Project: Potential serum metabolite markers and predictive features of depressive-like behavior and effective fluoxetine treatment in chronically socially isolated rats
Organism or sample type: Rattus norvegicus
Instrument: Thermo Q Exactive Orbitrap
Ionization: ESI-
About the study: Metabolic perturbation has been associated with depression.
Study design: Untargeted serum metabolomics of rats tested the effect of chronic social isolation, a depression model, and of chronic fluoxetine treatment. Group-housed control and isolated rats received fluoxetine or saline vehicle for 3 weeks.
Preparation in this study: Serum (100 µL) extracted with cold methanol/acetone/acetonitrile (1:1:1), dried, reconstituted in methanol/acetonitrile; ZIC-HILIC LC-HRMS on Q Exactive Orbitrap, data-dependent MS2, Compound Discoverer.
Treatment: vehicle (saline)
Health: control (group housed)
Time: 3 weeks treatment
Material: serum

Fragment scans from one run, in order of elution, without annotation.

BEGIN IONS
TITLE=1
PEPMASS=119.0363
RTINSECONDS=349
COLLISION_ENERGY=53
55.019 71
72.993 359
75.009 246
119.036 999
END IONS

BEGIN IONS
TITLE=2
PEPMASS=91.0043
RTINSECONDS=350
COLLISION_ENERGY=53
65.789 710
72.348 648
83.746 999
88.869 719
END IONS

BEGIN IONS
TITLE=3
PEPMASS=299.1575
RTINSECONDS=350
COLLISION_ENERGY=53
72.974 243
74.975 260
91.975 999
172.196 271
END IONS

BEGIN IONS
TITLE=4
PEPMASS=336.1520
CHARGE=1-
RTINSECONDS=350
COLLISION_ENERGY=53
91.972 999
106.036 807
138.165 839
147.037 793
269.782 896
332.319 970
END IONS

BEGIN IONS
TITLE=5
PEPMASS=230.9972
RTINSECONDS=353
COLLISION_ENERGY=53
58.030 607
107.052 999
113.953 415
144.827 508
151.041 824
171.078 659
230.996 465
END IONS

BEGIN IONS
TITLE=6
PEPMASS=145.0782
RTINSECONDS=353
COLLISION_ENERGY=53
54.591 71
91.973 165
91.978 93
93.630 77
100.529 78
101.192 87
102.486 79
131.298 84
134.727 95
145.078 999
END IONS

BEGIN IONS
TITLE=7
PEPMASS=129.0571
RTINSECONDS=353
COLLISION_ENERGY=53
57.465 400
57.602 348
65.132 350
71.614 386
76.445 398
84.944 999
85.030 450
85.809 396
93.095 438
END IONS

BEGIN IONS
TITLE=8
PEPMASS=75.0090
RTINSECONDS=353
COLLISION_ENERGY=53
60.550 197
68.447 221
75.009 999
END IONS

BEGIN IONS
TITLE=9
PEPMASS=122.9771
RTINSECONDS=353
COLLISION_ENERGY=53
79.958 999
94.982 128
121.064 65
122.977 255
END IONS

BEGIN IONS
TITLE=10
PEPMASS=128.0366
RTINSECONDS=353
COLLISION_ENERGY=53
60.029 251
60.049 270
91.974 421
128.037 999
END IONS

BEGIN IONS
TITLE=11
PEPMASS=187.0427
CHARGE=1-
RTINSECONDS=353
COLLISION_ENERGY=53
60.317 227
90.466 226
91.974 452
115.022 879
187.043 999
END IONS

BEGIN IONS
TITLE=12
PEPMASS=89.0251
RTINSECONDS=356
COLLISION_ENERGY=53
71.014 32
87.009 18
89.025 999
END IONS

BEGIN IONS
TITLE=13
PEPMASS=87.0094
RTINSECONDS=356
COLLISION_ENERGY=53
51.625 139
52.496 129
54.187 146
58.709 128
75.671 142
79.664 145
83.822 149
87.009 999
END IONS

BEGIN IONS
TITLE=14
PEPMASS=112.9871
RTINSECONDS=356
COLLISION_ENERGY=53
66.675 61
68.996 999
76.181 69
104.332 75
END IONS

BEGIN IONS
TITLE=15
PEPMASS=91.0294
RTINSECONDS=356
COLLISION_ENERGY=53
50.226 347
51.054 403
57.127 378
65.104 465
67.387 383
71.476 363
76.031 404
79.198 441
80.631 432
91.029 999
END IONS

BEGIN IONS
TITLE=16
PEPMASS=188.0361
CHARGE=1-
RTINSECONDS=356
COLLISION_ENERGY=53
75.953 59
88.037 75
95.067 78
144.047 999
END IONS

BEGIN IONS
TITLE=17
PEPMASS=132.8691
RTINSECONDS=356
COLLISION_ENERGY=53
70.687 220
71.638 216
101.837 240
121.766 228
132.869 999
END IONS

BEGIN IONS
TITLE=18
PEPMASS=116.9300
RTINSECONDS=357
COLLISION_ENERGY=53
73.030 204
99.927 999
116.930 536
END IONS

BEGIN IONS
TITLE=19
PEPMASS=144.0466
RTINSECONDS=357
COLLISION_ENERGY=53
51.367 92
72.768 97
87.040 113
126.502 122
144.047 999
END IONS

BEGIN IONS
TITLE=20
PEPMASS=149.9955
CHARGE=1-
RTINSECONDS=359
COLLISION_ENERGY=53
56.306 429
56.388 440
58.687 430
64.124 401
86.193 511
91.976 999
99.777 470
106.006 967
120.740 496
149.996 769
END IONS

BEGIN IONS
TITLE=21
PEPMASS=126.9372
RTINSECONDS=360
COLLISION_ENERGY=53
55.398 537
57.980 654
80.461 616
82.947 999
91.727 595
END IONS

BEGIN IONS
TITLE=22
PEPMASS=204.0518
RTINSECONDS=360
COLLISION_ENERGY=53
88.041 999
89.025 442
91.973 426
141.135 341
160.064 424
END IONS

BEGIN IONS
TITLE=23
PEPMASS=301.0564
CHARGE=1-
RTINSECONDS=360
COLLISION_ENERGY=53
91.972 999
91.978 890
100.109 460
105.095 430
END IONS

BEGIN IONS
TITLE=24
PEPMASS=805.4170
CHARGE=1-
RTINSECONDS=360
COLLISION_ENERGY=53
59.906 156
79.958 999
124.121 134
482.545 146
512.269 850
714.791 161
END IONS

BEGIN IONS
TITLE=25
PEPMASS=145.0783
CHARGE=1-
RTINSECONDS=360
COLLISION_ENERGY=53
51.596 714
52.154 745
54.812 739
66.599 887
70.835 734
78.610 997
86.396 822
92.420 897
142.682 999
END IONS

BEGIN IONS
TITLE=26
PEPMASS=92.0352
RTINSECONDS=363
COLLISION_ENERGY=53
55.105 114
57.784 123
61.029 108
85.671 122
92.035 999
END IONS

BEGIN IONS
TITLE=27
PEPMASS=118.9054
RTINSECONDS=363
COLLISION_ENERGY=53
72.993 999
75.009 689
91.975 678
101.026 313
108.924 349
END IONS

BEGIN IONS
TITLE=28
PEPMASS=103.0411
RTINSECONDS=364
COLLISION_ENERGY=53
57.034 847
59.014 999
60.053 503
100.964 477
103.042 643
END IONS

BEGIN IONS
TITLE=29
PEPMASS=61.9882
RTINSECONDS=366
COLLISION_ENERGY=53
61.988 999
END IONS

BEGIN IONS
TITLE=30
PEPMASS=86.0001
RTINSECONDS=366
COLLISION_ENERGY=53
62.465 120
70.043 122
86.000 999
END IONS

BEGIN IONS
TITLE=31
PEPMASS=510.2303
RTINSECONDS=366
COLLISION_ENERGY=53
55.972 297
57.009 322
79.958 999
91.976 406
114.995 334
115.151 356
462.503 409
END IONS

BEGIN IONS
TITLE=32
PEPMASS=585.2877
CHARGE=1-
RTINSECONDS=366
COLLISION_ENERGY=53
97.135 803
104.980 859
110.100 974
293.722 925
315.295 938
451.393 999
END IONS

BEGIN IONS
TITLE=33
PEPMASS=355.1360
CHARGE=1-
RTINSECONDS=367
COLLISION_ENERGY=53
56.157 240
61.988 999
62.583 305
76.149 264
78.768 250
91.975 460
107.391 320
181.063 293
END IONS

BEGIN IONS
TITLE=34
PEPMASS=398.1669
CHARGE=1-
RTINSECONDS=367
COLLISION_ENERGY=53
55.942 519
91.977 999
167.962 581
186.215 619
327.922 779
350.090 579
394.819 629
END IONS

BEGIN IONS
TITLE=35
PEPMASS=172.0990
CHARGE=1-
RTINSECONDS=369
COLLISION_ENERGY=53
68.037 192
71.014 207
88.125 159
91.975 294
110.099 999
115.078 734
143.167 165
END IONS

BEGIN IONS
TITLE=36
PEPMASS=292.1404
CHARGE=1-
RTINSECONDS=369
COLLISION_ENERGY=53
59.014 774
91.975 317
110.099 340
154.007 356
172.100 408
173.102 999
256.760 370
END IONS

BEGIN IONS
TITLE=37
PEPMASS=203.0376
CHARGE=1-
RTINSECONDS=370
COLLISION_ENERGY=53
52.006 158
71.882 178
91.973 212
115.022 999
203.038 893
END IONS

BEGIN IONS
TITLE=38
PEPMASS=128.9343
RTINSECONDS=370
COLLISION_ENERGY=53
51.588 523
57.889 538
63.781 510
84.944 999
99.801 651
123.171 595
END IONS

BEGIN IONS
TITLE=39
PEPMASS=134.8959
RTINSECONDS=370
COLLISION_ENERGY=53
89.058 291
96.090 292
134.896 999
END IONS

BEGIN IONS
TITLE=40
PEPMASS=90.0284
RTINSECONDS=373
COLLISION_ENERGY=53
65.624 39
65.697 36
90.028 999
END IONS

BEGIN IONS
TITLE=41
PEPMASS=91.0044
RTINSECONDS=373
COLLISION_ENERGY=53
53.846 800
57.523 925
60.259 906
62.860 999
65.415 990
72.543 994
73.930 918
80.627 876
END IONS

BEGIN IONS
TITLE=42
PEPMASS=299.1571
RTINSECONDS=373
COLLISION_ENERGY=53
84.997 538
86.063 595
89.064 537
91.976 999
116.113 633
208.767 606
END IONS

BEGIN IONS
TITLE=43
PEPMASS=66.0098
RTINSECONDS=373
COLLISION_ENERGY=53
50.318 37
50.550 39
53.312 42
57.853 40
58.493 45
58.782 37
66.010 999
END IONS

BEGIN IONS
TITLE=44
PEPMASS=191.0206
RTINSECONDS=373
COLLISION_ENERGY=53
51.308 854
52.941 820
74.540 999
76.488 841
80.217 847
END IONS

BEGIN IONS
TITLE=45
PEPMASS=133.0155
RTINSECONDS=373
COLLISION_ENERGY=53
71.014 940
79.015 623
85.040 541
88.101 626
115.005 999
129.161 755
END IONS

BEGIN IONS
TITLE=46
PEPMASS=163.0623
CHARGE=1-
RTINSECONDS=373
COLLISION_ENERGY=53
53.794 751
65.322 785
69.030 718
109.031 909
120.962 999
121.743 831
END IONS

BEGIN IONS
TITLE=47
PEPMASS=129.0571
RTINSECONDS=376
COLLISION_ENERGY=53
52.751 471
55.472 435
56.698 406
65.810 483
74.161 438
84.944 999
91.051 480
91.524 503
91.834 458
108.427 427
END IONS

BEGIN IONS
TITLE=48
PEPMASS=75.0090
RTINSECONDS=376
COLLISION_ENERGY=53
50.312 156
50.451 170
56.965 216
60.495 164
60.610 173
62.656 175
75.009 999
END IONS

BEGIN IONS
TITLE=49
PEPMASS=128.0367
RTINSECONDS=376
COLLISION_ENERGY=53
56.939 206
61.240 273
77.289 207
83.116 203
128.037 999
END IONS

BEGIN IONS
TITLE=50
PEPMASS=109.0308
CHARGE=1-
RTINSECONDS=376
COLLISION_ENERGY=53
61.622 210
67.214 236
84.822 217
109.031 999
END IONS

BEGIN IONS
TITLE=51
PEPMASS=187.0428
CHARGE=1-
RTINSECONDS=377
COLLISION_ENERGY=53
51.277 107
51.480 126
85.143 140
112.893 141
115.022 999
187.043 695
END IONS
